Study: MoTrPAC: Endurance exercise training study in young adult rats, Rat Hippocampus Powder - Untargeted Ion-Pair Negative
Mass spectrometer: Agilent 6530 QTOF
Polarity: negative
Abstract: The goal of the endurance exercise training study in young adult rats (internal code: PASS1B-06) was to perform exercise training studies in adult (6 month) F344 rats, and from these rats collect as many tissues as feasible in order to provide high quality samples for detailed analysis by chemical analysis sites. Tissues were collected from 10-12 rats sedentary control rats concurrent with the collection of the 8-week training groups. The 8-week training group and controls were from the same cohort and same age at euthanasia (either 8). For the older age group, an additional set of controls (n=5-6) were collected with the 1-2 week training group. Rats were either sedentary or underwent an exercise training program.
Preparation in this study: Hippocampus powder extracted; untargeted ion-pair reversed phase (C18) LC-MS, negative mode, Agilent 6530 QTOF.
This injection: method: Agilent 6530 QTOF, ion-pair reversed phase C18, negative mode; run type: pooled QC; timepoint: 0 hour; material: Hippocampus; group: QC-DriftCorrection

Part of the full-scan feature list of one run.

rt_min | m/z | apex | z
14.40 | 755.224 | 2.4e3 | 1
14.40 | 468.274 | 2.0e3 | -
14.40 | 1070.023 | 1.9e3 | -
14.40 | 1140.027 | 1.9e3 | -
14.40 | 1194.027 | 1.7e3 | -
14.40 | 1014.016 | 1.7e3 | 1
14.40 | 1174.023 | 1.7e3 | -
14.40 | 1030.012 | 1.6e3 | -
14.40 | 1060.020 | 1.6e3 | 1
14.40 | 1045.011 | 1.6e3 | -
14.40 | 994.010 | 1.6e3 | -
14.40 | 391.279 | 1.5e3 | -
14.40 | 1010.147 | 1.5e3 | -
14.40 | 556.270 | 1.5e3 | -
14.40 | 1044.031 | 1.5e3 | -
14.40 | 976.006 | 1.5e3 | -
14.40 | 1123.005 | 1.4e3 | -
14.40 | 1049.014 | 1.4e3 | -
14.40 | 1095.122 | 1.4e3 | -
14.40 | 1139.014 | 1.4e3 | -
14.40 | 1183.038 | 1.3e3 | -
14.40 | 959.011 | 1.2e3 | -
14.40 | 1187.115 | 1.2e3 | -
14.40 | 1021.010 | 1.2e3 | -
14.40 | 115.918 | 9.5e2 | -
14.42 | 467.096 | 3.8e3 | 1
14.42 | 494.283 | 2.2e3 | -
14.42 | 1170.026 | 2.0e3 | -
14.42 | 1086.021 | 2.0e3 | -
14.42 | 1136.017 | 1.8e3 | -
14.42 | 1110.026 | 1.8e3 | -
14.42 | 1088.023 | 1.8e3 | -
14.42 | 1052.014 | 1.6e3 | -
14.42 | 1096.014 | 1.6e3 | -
14.42 | 1131.011 | 1.6e3 | -
14.42 | 1102.030 | 1.6e3 | -
14.42 | 1032.015 | 1.5e3 | -
14.42 | 924.005 | 1.4e3 | -
14.42 | 1093.002 | 1.4e3 | -
14.44 | 552.071 | 4.2e3 | -
14.44 | 637.046 | 3.6e3 | -
14.44 | 722.021 | 2.5e3 | -
14.44 | 806.998 | 2.5e3 | -
14.44 | 379.146 | 2.4e3 | -
14.44 | 891.979 | 2.1e3 | -
14.44 | 1034.014 | 1.9e3 | 1
14.44 | 1120.018 | 1.9e3 | -
14.44 | 1078.010 | 1.8e3 | 1
14.44 | 412.307 | 1.8e3 | -
14.44 | 1040.013 | 1.8e3 | -
14.44 | 1188.022 | 1.8e3 | -
14.44 | 1038.012 | 1.7e3 | -
14.44 | 1166.025 | 1.5e3 | -
14.44 | 1106.015 | 1.5e3 | -
14.44 | 1197.030 | 1.4e3 | -
14.44 | 495.323 | 1.4e3 | -
14.44 | 1146.896 | 1.4e3 | -
14.44 | 988.007 | 1.3e3 | -
14.44 | 977.997 | 1.2e3 | -
14.44 | 469.276 | 1.1e3 | -
14.44 | 968.013 | 1.0e3 | -
14.44 | 461.147 | 9.5e2 | -
14.44 | 918.999 | 9.3e2 | -
14.45 | 857.988 | 2.8e3 | -
14.45 | 503.370 | 2.2e3 | -
14.45 | 1150.024 | 2.1e3 | -
14.45 | 1144.022 | 1.9e3 | 1
14.45 | 826.767 | 1.9e3 | -
14.45 | 1152.024 | 1.7e3 | -
14.45 | 1124.021 | 1.7e3 | -
14.45 | 1168.024 | 1.7e3 | -
14.45 | 1192.026 | 1.6e3 | -
14.45 | 1056.015 | 1.5e3 | -
14.45 | 648.314 | 1.4e3 | -
14.45 | 1007.006 | 1.4e3 | -
14.45 | 390.301 | 1.2e3 | -
14.45 | 938.012 | 1.2e3 | -
14.45 | 912.009 | 1.0e3 | -
14.45 | 1009.011 | 9.8e2 | -
14.47 | 1048.024 | 1.7e3 | -
14.47 | 1064.032 | 1.5e3 | -
14.47 | 1159.021 | 1.1e3 | -
14.47 | 932.013 | 1.1e3 | -
14.49 | 872.005 | 4.5e3 | 1
14.49 | 112.984 | 2.0e3 | -
14.49 | 1182.027 | 1.9e3 | -
14.49 | 1176.024 | 1.7e3 | -
14.49 | 542.301 | 1.7e3 | -
14.49 | 1101.011 | 1.6e3 | -
14.49 | 1108.011 | 1.5e3 | -
14.49 | 1036.022 | 1.5e3 | -
14.49 | 407.257 | 1.2e3 | -
14.49 | 794.930 | 1.1e3 | -
14.49 | 1013.027 | 1.1e3 | -
14.49 | 928.008 | 9.8e2 | -
14.50 | 1148.024 | 1.8e3 | -
14.50 | 996.714 | 1.7e3 | -
14.50 | 1090.013 | 1.7e3 | -
14.50 | 1010.019 | 1.5e3 | -
14.50 | 1074.018 | 1.5e3 | -
14.50 | 1113.023 | 1.4e3 | -
14.50 | 1024.007 | 1.4e3 | -
14.50 | 1033.008 | 1.3e3 | -
14.50 | 1044.011 | 1.3e3 | -
14.50 | 882.597 | 1.3e3 | -
14.50 | 1083.020 | 1.3e3 | -
14.50 | 920.009 | 1.2e3 | -
14.50 | 954.021 | 1.1e3 | -
14.50 | 949.020 | 1.1e3 | -
14.50 | 471.993 | 1.1e3 | -
14.50 | 1169.004 | 1.0e3 | -
14.50 | 868.041 | 9.9e2 | -
14.50 | 571.320 | 9.3e2 | -
14.52 | 544.269 | 3.1e3 | 1
14.52 | 980.999 | 3.0e3 | 1
14.52 | 489.354 | 2.1e3 | -
14.52 | 498.286 | 1.8e3 | -
14.52 | 1058.019 | 1.7e3 | -
14.52 | 1062.014 | 1.5e3 | -
14.52 | 485.267 | 1.5e3 | -
14.52 | 1098.024 | 1.5e3 | -
14.52 | 1006.009 | 1.4e3 | -
14.52 | 401.889 | 1.2e3 | -
14.52 | 1166.665 | 1.2e3 | -
14.52 | 1158.644 | 1.1e3 | -
14.52 | 1003.011 | 9.7e2 | -
14.54 | 1124.042 | 1.7e3 | -
14.54 | 540.285 | 1.6e3 | -
14.54 | 1118.042 | 1.4e3 | -
14.54 | 1103.026 | 1.3e3 | -
14.54 | 1132.048 | 1.3e3 | -
14.54 | 978.022 | 1.2e3 | -
14.55 | 471.265 | 2.3e3 | -
14.55 | 1113.643 | 2.2e3 | -
14.55 | 1068.615 | 2.0e3 | -
14.55 | 1109.667 | 1.8e3 | 1
14.55 | 1100.027 | 1.8e3 | -
14.55 | 1154.046 | 1.7e3 | -
14.55 | 1146.023 | 1.7e3 | -
14.55 | 1154.701 | 1.7e3 | -
14.55 | 656.831 | 1.7e3 | -
14.55 | 911.765 | 1.6e3 | -
14.55 | 1191.034 | 1.6e3 | -
14.55 | 1138.044 | 1.5e3 | -
14.55 | 1172.051 | 1.5e3 | -
14.55 | 1130.039 | 1.5e3 | -
14.55 | 1066.040 | 1.4e3 | -
14.55 | 1186.055 | 1.4e3 | -
14.55 | 1188.043 | 1.4e3 | 1
14.55 | 1084.034 | 1.4e3 | -
14.55 | 1088.046 | 1.3e3 | -
14.55 | 1020.031 | 1.3e3 | -
14.55 | 1081.720 | 1.3e3 | -
14.55 | 1170.055 | 1.3e3 | -
14.55 | 1196.056 | 1.2e3 | -
14.55 | 1107.036 | 1.1e3 | -
14.55 | 952.027 | 1.0e3 | -
14.57 | 1156.641 | 4.2e3 | 1
14.57 | 389.299 | 3.7e3 | -
14.57 | 1197.691 | 3.0e3 | 1
14.57 | 886.022 | 2.8e3 | -
14.57 | 1153.667 | 2.5e3 | -
14.57 | 810.579 | 2.3e3 | -
14.57 | 1068.592 | 2.0e3 | 1
14.57 | 1178.028 | 1.7e3 | -
14.57 | 1109.641 | 1.5e3 | -
14.57 | 1081.691 | 1.4e3 | -
14.57 | 1077.022 | 1.1e3 | -
14.57 | 1151.035 | 1.0e3 | -
14.57 | 1079.030 | 9.6e2 | -
14.59 | 493.331 | 1.3e3 | -
14.59 | 1133.006 | 1.1e3 | -
14.59 | 1163.043 | 1.1e3 | -
14.60 | 496.302 | 4.1e3 | -
14.60 | 484.278 | 2.7e3 | -
14.60 | 1190.047 | 1.7e3 | -
14.60 | 985.003 | 1.5e3 | -
14.60 | 1038.027 | 1.4e3 | -
14.60 | 1136.041 | 1.3e3 | -
14.60 | 1024.586 | 1.2e3 | -
14.60 | 401.900 | 1.1e3 | -
14.60 | 1149.036 | 1.1e3 | -
14.60 | 1089.026 | 1.0e3 | -
14.60 | 1140.043 | 1.0e3 | 1
14.60 | 469.286 | 9.8e2 | -
14.60 | 526.322 | 9.8e2 | -
14.60 | 1085.025 | 9.5e2 | -
14.60 | 1145.035 | 9.4e2 | -
14.60 | 999.028 | 9.4e2 | -
14.62 | 227.202 | 4.3e3 | -
14.62 | 821.034 | 4.2e3 | -
14.62 | 745.475 | 3.3e3 | -
14.62 | 518.270 | 2.5e3 | -
14.62 | 279.164 | 2.4e3 | -
14.62 | 985.237 | 2.4e3 | -
14.62 | 475.175 | 2.3e3 | -
14.62 | 767.451 | 2.1e3 | -
14.62 | 1040.038 | 2.0e3 | -
14.62 | 505.346 | 2.0e3 | -
14.62 | 1006.037 | 1.4e3 | -
14.62 | 773.201 | 1.4e3 | -
14.62 | 645.129 | 1.3e3 | -
14.62 | 907.019 | 1.2e3 | -
14.62 | 737.059 | 1.2e3 | -
14.62 | 1032.034 | 1.2e3 | -
14.62 | 1122.042 | 1.2e3 | -
14.62 | 996.007 | 1.1e3 | -
14.62 | 571.853 | 1.1e3 | -
14.62 | 527.325 | 1.0e3 | -
14.62 | 1185.064 | 1.0e3 | -
14.62 | 1189.049 | 9.8e2 | -
14.64 | 900.260 | 2.9e3 | -
14.64 | 1152.032 | 1.8e3 | -
14.64 | 390.310 | 1.7e3 | -
14.64 | 1128.035 | 1.7e3 | -
14.64 | 1094.039 | 1.4e3 | -
14.64 | 143.991 | 1.4e3 | -
14.64 | 956.014 | 1.0e3 | -
14.64 | 515.296 | 1.0e3 | -
14.64 | 688.227 | 1.0e3 | -
14.64 | 1123.018 | 9.6e2 | -
14.64 | 1018.018 | 9.4e2 | -
14.65 | 815.281 | 3.8e3 | 1
14.65 | 1075.985 | 2.6e3 | -
14.65 | 1070.213 | 2.3e3 | -
14.65 | 1160.946 | 2.0e3 | -
14.65 | 563.128 | 2.0e3 | -
14.65 | 557.180 | 1.6e3 | -
14.65 | 1155.191 | 1.6e3 | -
14.65 | 992.013 | 1.5e3 | -
14.65 | 554.454 | 1.4e3 | -
14.65 | 1078.030 | 1.3e3 | -
14.65 | 587.329 | 1.2e3 | -
14.65 | 990.034 | 1.1e3 | -
14.65 | 1061.029 | 1.1e3 | -
14.65 | 1143.039 | 1.1e3 | -
14.65 | 825.561 | 1.0e3 | -
14.65 | 1134.030 | 1.0e3 | 1
14.65 | 560.153 | 1.0e3 | -
14.65 | 1082.036 | 9.7e2 | -
14.65 | 1014.019 | 9.5e2 | -
14.67 | 730.305 | 3.8e3 | 1
14.67 | 906.012 | 3.6e3 | -
14.67 | 990.994 | 3.3e3 | -
14.67 | 353.201 | 2.5e3 | -
14.67 | 327.196 | 1.9e3 | -
14.67 | 902.426 | 1.9e3 | -
14.67 | 506.204 | 1.8e3 | -
14.67 | 880.444 | 1.8e3 | 1
14.67 | 924.409 | 1.3e3 | -
14.67 | 374.165 | 1.2e3 | -
14.67 | 1024.032 | 1.1e3 | -
14.67 | 685.429 | 1.0e3 | -
14.67 | 1125.026 | 1.0e3 | -
14.67 | 986.241 | 9.8e2 | -
14.67 | 986.017 | 9.3e2 | -
14.69 | 734.413 | 4.3e3 | 1
14.69 | 199.171 | 2.3e3 | -
14.69 | 908.018 | 1.1e3 | -
14.69 | 988.019 | 1.0e3 | -
14.69 | 565.336 | 1.0e3 | -
14.69 | 993.000 | 9.7e2 | -
14.70 | 566.235 | 1.6e3 | -
14.70 | 728.593 | 1.2e3 | -
14.70 | 580.341 | 1.0e3 | -
14.70 | 1066.028 | 1.0e3 | -
14.72 | 953.446 | 4.6e3 | 1
14.72 | 1038.423 | 3.0e3 | 1
14.72 | 728.267 | 2.7e3 | -
14.72 | 1123.402 | 2.0e3 | 1
14.72 | 441.254 | 1.7e3 | -
14.72 | 1144.035 | 1.3e3 | -
14.72 | 1048.026 | 1.2e3 | -
14.72 | 1030.033 | 9.9e2 | -
14.72 | 554.006 | 9.7e2 | 3
14.72 | 1176.034 | 9.7e2 | -
14.74 | 1044.176 | 4.4e3 | 1
14.74 | 786.270 | 4.3e3 | 1
14.74 | 1129.153 | 3.1e3 | 1
14.74 | 489.365 | 2.0e3 | -
14.74 | 871.246 | 1.7e3 | -
14.74 | 485.282 | 1.6e3 | -
14.74 | 725.288 | 1.6e3 | -
14.74 | 529.295 | 1.5e3 | -
14.74 | 475.331 | 1.5e3 | -
14.74 | 1138.659 | 1.4e3 | 1
14.74 | 668.627 | 1.3e3 | -
14.74 | 526.316 | 1.3e3 | -
14.74 | 868.272 | 1.3e3 | -
14.74 | 865.298 | 1.0e3 | -
14.75 | 783.294 | 4.0e3 | 1
14.75 | 1050.605 | 3.6e3 | -
14.75 | 494.333 | 3.2e3 | -
14.75 | 727.644 | 1.7e3 | -
14.75 | 558.297 | 1.5e3 | -
14.75 | 1091.658 | 1.4e3 | -
14.75 | 806.619 | 1.2e3 | -
14.75 | 1058.033 | 1.2e3 | -
14.75 | 956.222 | 1.1e3 | -
14.75 | 984.113 | 9.8e2 | -
14.75 | 456.331 | 9.8e2 | -
14.77 | 959.581 | 4.6e3 | 1
14.77 | 640.251 | 4.3e3 | 1
14.77 | 496.313 | 4.2e3 | 1
14.77 | 389.309 | 4.0e3 | -
14.77 | 1003.607 | 4.0e3 | 1
14.77 | 522.303 | 4.0e3 | 1
14.77 | 845.182 | 3.1e3 | -
14.77 | 1047.632 | 2.9e3 | -
14.77 | 253.217 | 2.8e3 | -
14.77 | 930.161 | 2.5e3 | -
14.77 | 570.330 | 2.5e3 | -
14.77 | 731.623 | 2.3e3 | 1
14.77 | 1094.635 | 2.2e3 | 1
14.77 | 632.282 | 1.8e3 | -
14.77 | 1100.109 | 1.6e3 | -
14.77 | 967.462 | 1.6e3 | -
14.77 | 542.311 | 1.5e3 | -
14.77 | 945.478 | 1.4e3 | -
14.77 | 1160.530 | 1.1e3 | -
14.79 | 783.474 | 4.5e3 | 1
14.79 | 739.447 | 2.7e3 | -
14.79 | 830.479 | 2.3e3 | -
14.79 | 920.586 | 2.2e3 | -
14.79 | 822.613 | 2.1e3 | -
14.79 | 725.231 | 1.9e3 | -
14.79 | 894.460 | 1.8e3 | -
14.79 | 916.441 | 1.6e3 | -
14.79 | 882.615 | 1.4e3 | -
14.79 | 1010.609 | 1.4e3 | -
14.79 | 966.587 | 1.3e3 | -
14.79 | 613.275 | 1.0e3 | -
14.79 | 1070.017 | 9.8e2 | -
14.82 | 674.313 | 1.0e3 | -
14.84 | 875.556 | 4.3e3 | 1
14.84 | 779.211 | 4.3e3 | -
14.84 | 557.426 | 3.8e3 | 1
14.84 | 410.236 | 3.4e3 | -
14.84 | 922.560 | 3.2e3 | -
14.84 | 949.166 | 2.4e3 | -
14.84 | 616.254 | 2.3e3 | 1
14.84 | 691.259 | 2.2e3 | -
14.84 | 714.298 | 1.7e3 | -
14.84 | 873.458 | 1.4e3 | -
14.84 | 964.604 | 1.4e3 | -
14.84 | 652.381 | 1.4e3 | -
14.84 | 738.281 | 1.4e3 | -
14.84 | 787.612 | 1.3e3 | 1
14.84 | 323.188 | 1.1e3 | -
14.84 | 1174.953 | 1.0e3 | -
14.84 | 740.447 | 9.8e2 | -
14.85 | 407.187 | 4.6e3 | -
14.85 | 552.332 | 4.5e3 | -
14.85 | 582.281 | 3.7e3 | -
14.85 | 730.621 | 3.4e3 | -
14.85 | 878.532 | 2.5e3 | 1
14.85 | 834.507 | 2.3e3 | -
14.85 | 667.625 | 2.2e3 | -
14.85 | 869.517 | 2.1e3 | -
14.85 | 669.296 | 1.9e3 | -
14.85 | 496.142 | 1.9e3 | -
14.85 | 823.615 | 1.4e3 | -
14.85 | 893.518 | 1.0e3 | -
14.85 | 659.342 | 9.8e2 | -
14.87 | 571.289 | 4.5e3 | -
14.87 | 533.287 | 3.9e3 | -
14.87 | 554.302 | 2.5e3 | -
14.87 | 920.027 | 2.3e3 | -
14.87 | 581.119 | 1.4e3 | -
14.89 | 495.300 | 1.6e3 | -
14.90 | 402.266 | 9.8e2 | -
14.92 | 339.175 | 4.4e3 | -
14.92 | 949.095 | 3.4e3 | 1
14.92 | 688.234 | 3.2e3 | -
14.92 | 892.450 | 2.6e3 | 1
14.92 | 1042.329 | 1.8e3 | -
14.92 | 1119.038 | 1.7e3 | -
14.92 | 1156.439 | 1.6e3 | -
14.92 | 475.294 | 1.2e3 | -
14.92 | 800.222 | 9.6e2 | -
14.94 | 552.234 | 4.5e3 | 1
14.94 | 1049.485 | 4.4e3 | 1
14.94 | 1091.533 | 3.8e3 | 1
14.94 | 864.125 | 3.5e3 | 1
14.94 | 809.540 | 3.0e3 | 1
14.94 | 1034.065 | 2.9e3 | -
14.94 | 708.298 | 2.6e3 | 1
14.94 | 1071.465 | 2.5e3 | 1
14.94 | 711.272 | 2.3e3 | -
14.94 | 470.229 | 1.9e3 | -
14.94 | 303.211 | 1.8e3 | -
14.94 | 826.410 | 1.8e3 | -
14.94 | 1176.501 | 1.8e3 | -
14.94 | 558.256 | 1.5e3 | -
14.94 | 411.213 | 1.4e3 | -
14.94 | 773.204 | 1.4e3 | -
14.94 | 969.163 | 1.3e3 | -
14.94 | 656.783 | 1.2e3 | -
14.94 | 701.300 | 1.2e3 | -
14.94 | 1054.129 | 1.1e3 | -
